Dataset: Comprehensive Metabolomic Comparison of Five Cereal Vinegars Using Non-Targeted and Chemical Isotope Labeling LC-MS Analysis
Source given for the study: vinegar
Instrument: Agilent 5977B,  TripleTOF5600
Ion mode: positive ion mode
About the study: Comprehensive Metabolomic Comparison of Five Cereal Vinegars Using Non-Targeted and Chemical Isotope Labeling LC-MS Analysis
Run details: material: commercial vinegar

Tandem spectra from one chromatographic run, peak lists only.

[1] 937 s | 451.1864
strong (>30%): 451.1828
medium (5-30%): 211.0775 261.0955 291.1118 393.1351 405.1728 433.1655 433.2045
weak (<5%): 233.1165 243.0863

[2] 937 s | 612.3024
strong (>30%): 221.0860 266.9867 357.0732 612.3015
medium (5-30%): 73.0466 143.1160 207.0515 207.0733 223.0817 267.9907 268.9897 281.0337 281.0467 282.0685 283.0535 355.0565 401.9819 465.2201

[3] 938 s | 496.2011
strong (>30%): 496.1944
medium (5-30%): 70.0680 209.0955 212.0106 217.1400 236.0823 269.0489 283.0631 311.0614 407.1170 478.2625 487.6863
weak (<5%): 166.0829

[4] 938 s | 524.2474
strong (>30%): 193.0831
medium (5-30%): 133.0652 147.0477 161.0601 165.0882 195.0644 209.0792 253.0979 413.1690 443.2618 506.2237
weak (<5%): 105.0682 149.0611 183.1107 191.0690 445.1431

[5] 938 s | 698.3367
strong (>30%): 263.1384 305.1062 662.2734 670.2437 698.3400
medium (5-30%): 70.0688 194.0768 295.0978 323.1298

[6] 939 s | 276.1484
strong (>30%): 193.0768 259.1201 276.1505
medium (5-30%): 140.0497 166.0685 169.0758 169.0830 192.0687 194.0763 195.0957 243.0805 243.0943 246.1040 257.0988 260.1259
weak (<5%): 67.0569 148.9166 167.0638 174.0850 194.1048 247.1138 257.1306 260.1014 261.1129

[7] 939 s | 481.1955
strong (>30%): 481.1933
medium (5-30%): 112.0769 137.0624 140.0679 225.1514 229.1529 247.0900 253.1537 383.1583
weak (<5%): 70.0677 387.1702

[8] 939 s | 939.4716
strong (>30%): 337.1562 489.2300 490.2426 695.3593 710.3409 939.4580
medium (5-30%): 181.0936 218.1379 229.1593 245.1043 245.1141 246.1083 246.1251 258.1175 258.1273 337.1357 338.1398 339.1579 422.2502 423.2414 450.2321 451.2413 465.1963 466.2180 467.2068 547.2968 563.2357 563.2809 666.3549 667.3480 667.3589 682.3369 683.3400 694.3452 711.3420 711.3734

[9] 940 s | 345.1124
strong (>30%): 299.1040
medium (5-30%): 72.0828 79.0542 97.0651 150.9830 197.1301 229.0982 242.0412 253.0899 291.2051 299.1469 309.2160 317.1117 328.0982 345.1106
weak (<5%): 84.9583 86.0970 109.1034 119.0802 121.0682 133.1035 143.0806 159.0780 207.0669 227.0756 229.0875 238.0836 273.1826

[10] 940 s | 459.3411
strong (>30%): 84.0793 301.2165 341.2413 381.1055 441.1600
medium (5-30%): 86.0996 121.1015 147.1042 399.2760 423.3180

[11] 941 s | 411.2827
strong (>30%): 189.0905 218.1172 375.2576 393.2663 393.2848
medium (5-30%): 70.0660 72.0842 98.0615 136.0777 145.0651 163.0768 164.0650 179.0998 225.1118 244.1341 269.1208 279.1729 287.1563 358.2376 375.2719 393.3040
weak (<5%): 127.0529

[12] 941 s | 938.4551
strong (>30%): 245.1092 337.1529 450.2332 694.3389 694.3719 938.4657
medium (5-30%): 226.1177 242.1513 322.1743 441.2617 468.2527 470.2305 489.2143 489.2265 489.2481 666.3549 709.3491 710.3158 823.4022 823.4143
weak (<5%): 70.0758 422.2374 489.2366 666.4022

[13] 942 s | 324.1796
strong (>30%): 149.0237 160.0176 288.2030 306.2058 324.1820
medium (5-30%): 136.0809 160.0790 165.0234 175.0303 201.0364 204.1324 205.0118 252.1107 252.1182 278.1184 279.0878 288.1738 288.1879 297.0131

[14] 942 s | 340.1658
strong (>30%): 154.0641 181.0752 209.0686
weak (<5%): 126.0407 127.0528 128.0520

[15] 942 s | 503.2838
strong (>30%): 503.2810
medium (5-30%): 406.2281 457.1451
weak (<5%): 360.2283

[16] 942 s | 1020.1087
strong (>30%): 1011.5898
medium (5-30%): 147.0997 203.1208 775.4252 1003.0941 1011.6254 1012.0900 1012.1310
weak (<5%): 73.0633 147.1114

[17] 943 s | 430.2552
strong (>30%): 86.0947 150.0508 219.1366 263.1437
medium (5-30%): 70.0652 91.0535 99.0457 166.1285 183.0783 219.1112 221.1286

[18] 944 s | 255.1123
strong (>30%): 154.0636 181.0730
medium (5-30%): 127.0539 179.0592 209.0771
weak (<5%): 67.0558 91.0515 94.0690 168.0733 199.0856

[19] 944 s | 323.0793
strong (>30%): 159.0128
medium (5-30%): 56.9666 84.9649 129.0195 159.1138 177.0204 205.0151 235.1478 249.0903 251.0177 259.1691 291.0699
weak (<5%): 91.0521

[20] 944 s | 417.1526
strong (>30%): 181.0468
medium (5-30%): 70.0670 127.0521 138.0580 153.0498 399.1170
weak (<5%): 215.9019

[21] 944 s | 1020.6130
strong (>30%): 1012.0963 1012.5797
medium (5-30%): 147.1039 855.9919 966.0820 1012.0710
weak (<5%): 73.0695 221.1382

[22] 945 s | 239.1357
strong (>30%): 151.0847 166.1132 195.1482
medium (5-30%): 67.0521 73.0645 103.0545 105.0644 121.0627 156.8855 165.0981 165.1094 180.1261
weak (<5%): 131.0510

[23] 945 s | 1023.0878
strong (>30%): 1023.0866
weak (<5%): 987.3868 1019.7587 1019.8172 1019.8939

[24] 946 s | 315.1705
strong (>30%): 190.1214 315.1711
medium (5-30%): 118.0632 119.0716 131.0476 172.1123
weak (<5%): 91.0552 103.0566 131.0873 153.0979 157.0854 173.1007 181.1000 224.1097 224.1169 228.0981

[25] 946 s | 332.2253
strong (>30%): 120.0763 144.1018 145.1060 146.1208 234.1495 235.1539
medium (5-30%): 69.0674 70.0666 70.0733 72.0835 91.0527 160.1279 189.1523 258.0980
weak (<5%): 98.9879 106.0704

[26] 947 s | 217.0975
strong (>30%): 80.0480 217.0936
medium (5-30%): 53.0400 53.0478 55.0569 72.0535 77.0454 78.0392 121.0779 149.0721 159.0828
weak (<5%): 107.0596 159.0958

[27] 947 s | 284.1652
strong (>30%): 170.0947
medium (5-30%): 55.0600 86.0984 154.0696 168.0754 210.0967
weak (<5%): 71.0513 71.9541 77.0394 91.0608 155.0771

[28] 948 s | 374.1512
strong (>30%): 209.0708
medium (5-30%): 127.0536 133.1019 137.0672 154.0604 170.0577 181.0758 231.0742 251.9821 253.9619 268.0013 268.9969 308.0855 356.1566
weak (<5%): 98.9810 154.0739 288.0086

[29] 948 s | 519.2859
strong (>30%): 183.1500 226.1091 263.1302 281.0545 326.9635 355.1609 360.1951
medium (5-30%): 70.0669 147.0640 211.1317 265.0224 395.0645 421.2881 468.2466
weak (<5%): 140.0657 353.1494 358.2170

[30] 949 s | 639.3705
strong (>30%): 198.1163 229.1576 312.1447 312.1660 383.1997 411.2098 411.2301
medium (5-30%): 170.1101 294.1387 303.1291 452.1921

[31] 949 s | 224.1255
strong (>30%): 192.0000 208.0323
medium (5-30%): 109.0083 161.9586 162.9738 163.9675 165.0315 165.9874 176.9752 190.0229 190.9920
weak (<5%): 53.0395 73.0499 75.0287 76.0252 77.0369 190.0093

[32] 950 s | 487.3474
strong (>30%): 487.3525
medium (5-30%): 70.0656 158.0827 329.2188 451.3351 469.3275
weak (<5%): 116.0626 469.2655

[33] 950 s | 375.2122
strong (>30%): 86.0967 148.0558 200.1613
medium (5-30%): 69.0740 107.0882 115.0607 121.0985 181.1006 182.0800 228.1637 238.0554 253.0844 270.9818 296.1122 319.1366
weak (<5%): 70.0651 91.0548 121.9932 151.0129

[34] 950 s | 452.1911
strong (>30%): 297.1101 325.1074 357.1335
medium (5-30%): 137.0556 163.0713 174.0669 209.0987 221.0541 222.0719 233.0611 233.0761 233.0908 237.0820 265.0698 265.0882 282.0865 297.1257 307.0836 434.2562 452.1904
weak (<5%): 84.0418 165.0570 191.0691 303.1180

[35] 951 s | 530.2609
strong (>30%): 120.0804 144.0998 240.0969 291.1740
medium (5-30%): 70.0675 84.0425 103.0524 129.0654 149.0595 212.0889 359.1698 387.1603 512.1788
weak (<5%): 129.0595

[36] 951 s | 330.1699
strong (>30%): 198.0916 312.1582
medium (5-30%): 152.0664 161.0583 203.0764 249.1140 330.1661
weak (<5%): 109.1044 120.0395 128.0651 129.0692 143.1104 153.0633 154.0641 179.0753 180.0747 183.0705 194.1161 203.0616

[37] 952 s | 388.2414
strong (>30%): 266.9991 355.0695
medium (5-30%): 73.0486 86.0976 101.0566 129.0547 133.0126 178.9629 201.1066 207.0336 250.9616 250.9787 281.0514 371.0868
weak (<5%): 101.0651 111.0425 158.1188 204.9776

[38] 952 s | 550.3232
strong (>30%): 326.2039
medium (5-30%): 70.0677 229.1584 280.2042 281.0541 322.1758 407.2838 452.1995
weak (<5%): 126.0496 211.1394 239.1345

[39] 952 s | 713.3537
strong (>30%): 217.1333 245.1132 360.1899 489.2330 713.3505
medium (5-30%): 70.0671 218.1372 227.0983 229.1551 230.1598 239.1331 263.1370 322.1720 338.1448 441.2478 451.2184 456.2215 457.2336 469.2404 473.2520 473.2779 474.2822 485.2142 570.2750 598.2727
weak (<5%): 240.1160 337.1458 338.1674 357.2067 451.2452 469.2522 484.2235 570.2945 582.2634 598.3135 695.3342

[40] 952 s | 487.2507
strong (>30%): 487.2447
medium (5-30%): 70.0681 158.0931 175.1191 230.0842 294.1702 312.1801 329.2179 352.2299 369.2379 369.2526 451.3096 469.3088 469.3320 469.3516
weak (<5%): 72.0812 116.0643 116.0780 130.0949 357.1000 362.1851
